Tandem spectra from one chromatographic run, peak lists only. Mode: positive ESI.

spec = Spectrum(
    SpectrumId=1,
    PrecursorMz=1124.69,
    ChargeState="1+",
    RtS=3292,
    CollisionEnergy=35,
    mz=np.array([863.51, 864.57, 898.60, 899.59, 949.74, 994.56, 995.56, 1037.59, 1038.62, 1062.80, 1065.62, 1066.61, 1095.62, 1096.67, 1105.67, 1106.69]),
    y=np.array([2, 2, 2, 1, 1, 7, 8, 3, 4, 2, 80, 100, 3, 4, 18, 25])
)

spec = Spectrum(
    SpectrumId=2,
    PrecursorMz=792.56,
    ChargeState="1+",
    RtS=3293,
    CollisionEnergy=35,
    mz=np.array([281.01, 337.21, 432.31, 453.07, 470.77, 501.19, 503.30, 517.43, 531.22, 553.35, 554.03, 554.70, 613.45, 690.30, 732.52, 757.19, 767.57, 772.61]),
    y=np.array([15, 13, 12, 10, 24, 14, 18, 12, 20, 35, 100, 22, 49, 13, 21, 22, 10, 31])
)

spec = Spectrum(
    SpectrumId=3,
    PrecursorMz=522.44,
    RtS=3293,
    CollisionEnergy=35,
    mz=np.array([214.91, 216.07, 216.74, 217.42, 288.20, 289.04, 347.11, 360.16, 360.80, 431.08, 432.20, 432.92, 504.14, 504.92]),
    y=np.array([1, 6, 12, 2, 10, 44, 1, 1, 8, 1, 2, 7, 11, 100])
)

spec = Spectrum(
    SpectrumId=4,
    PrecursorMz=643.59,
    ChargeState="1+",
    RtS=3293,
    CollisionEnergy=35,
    mz=np.array([301.26, 431.16, 432.40, 445.29, 448.09, 450.12, 468.64, 478.36, 532.21, 533.48, 566.32, 581.35, 599.44, 607.51, 610.41, 625.30, 626.27, 628.42]),
    y=np.array([6, 10, 8, 6, 7, 4, 5, 22, 5, 4, 5, 8, 13, 5, 4, 100, 10, 5])
)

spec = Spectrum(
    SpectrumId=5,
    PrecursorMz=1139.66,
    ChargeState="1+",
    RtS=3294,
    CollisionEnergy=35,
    mz=np.array([914.52, 1010.51, 1053.65, 1081.59, 1082.48, 1111.53, 1121.59]),
    y=np.array([2, 4, 3, 100, 2, 3, 40])
)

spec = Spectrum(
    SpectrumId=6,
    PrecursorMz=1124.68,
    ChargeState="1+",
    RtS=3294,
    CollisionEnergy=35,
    mz=np.array([863.50, 864.56, 899.53, 949.59, 994.56, 995.66, 1037.61, 1038.64, 1062.72, 1065.59, 1066.60, 1067.56, 1095.65, 1096.65, 1105.65, 1106.63]),
    y=np.array([1, 2, 1, 2, 3, 7, 1, 4, 1, 38, 100, 1, 1, 4, 8, 24])
)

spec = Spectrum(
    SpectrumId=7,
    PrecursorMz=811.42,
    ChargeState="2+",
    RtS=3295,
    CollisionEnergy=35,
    mz=np.array([533.24, 666.22, 666.96, 680.19, 680.98, 722.89, 736.77, 737.50, 788.59, 793.96, 1065.41, 1066.45, 1164.58, 1165.50, 1166.56, 1221.74, 1222.55, 1223.56]),
    y=np.array([7, 15, 4, 57, 17, 14, 100, 31, 21, 10, 4, 9, 7, 17, 4, 5, 8, 4])
)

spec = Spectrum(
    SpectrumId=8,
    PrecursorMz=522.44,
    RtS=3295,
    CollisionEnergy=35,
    mz=np.array([145.04, 214.23, 216.15, 216.88, 288.44, 289.14, 345.16, 347.25, 360.28, 360.94, 432.38, 433.06, 504.42, 505.11]),
    y=np.array([2, 1, 8, 13, 23, 31, 1, 2, 5, 10, 5, 6, 29, 100])
)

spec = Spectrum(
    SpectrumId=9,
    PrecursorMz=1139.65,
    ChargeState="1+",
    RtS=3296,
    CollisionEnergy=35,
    mz=np.array([879.40, 914.56, 1010.55, 1053.49, 1081.58, 1082.47, 1111.77, 1121.56]),
    y=np.array([2, 1, 4, 2, 100, 2, 3, 41])
)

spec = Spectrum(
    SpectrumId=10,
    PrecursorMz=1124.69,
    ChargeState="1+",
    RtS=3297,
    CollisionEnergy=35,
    mz=np.array([864.53, 899.64, 949.61, 994.52, 995.52, 1038.57, 1062.68, 1066.50, 1067.56, 1096.54, 1106.59]),
    y=np.array([2, 1, 1, 1, 5, 3, 2, 100, 1, 3, 25])
)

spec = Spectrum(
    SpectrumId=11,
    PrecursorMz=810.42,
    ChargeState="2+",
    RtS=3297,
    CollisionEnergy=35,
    mz=np.array([533.33, 666.09, 680.05, 680.92, 722.25, 722.97, 727.69, 736.54, 737.47, 787.84, 788.55, 793.08, 1065.43, 1066.48, 1164.53, 1165.55, 1221.55, 1222.50]),
    y=np.array([3, 13, 50, 5, 8, 6, 4, 100, 7, 12, 7, 9, 7, 4, 19, 9, 8, 4])
)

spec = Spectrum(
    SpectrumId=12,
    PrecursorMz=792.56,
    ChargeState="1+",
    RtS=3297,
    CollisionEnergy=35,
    mz=np.array([335.27, 371.02, 402.78, 449.45, 503.43, 553.97, 555.13, 595.63, 613.42, 662.64, 664.03, 717.72, 732.86, 733.59, 748.58, 757.33, 771.99, 774.62]),
    y=np.array([4, 4, 5, 8, 5, 100, 20, 12, 49, 6, 5, 4, 12, 17, 4, 13, 5, 6])
)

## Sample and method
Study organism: Spinacia oleracea
Mass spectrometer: LTQ-FT (Thermo Fisher Scientific)
Sample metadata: tissue: leaf; organism: Spinacia oleracea; cultivar: Wasesaradaakari
Data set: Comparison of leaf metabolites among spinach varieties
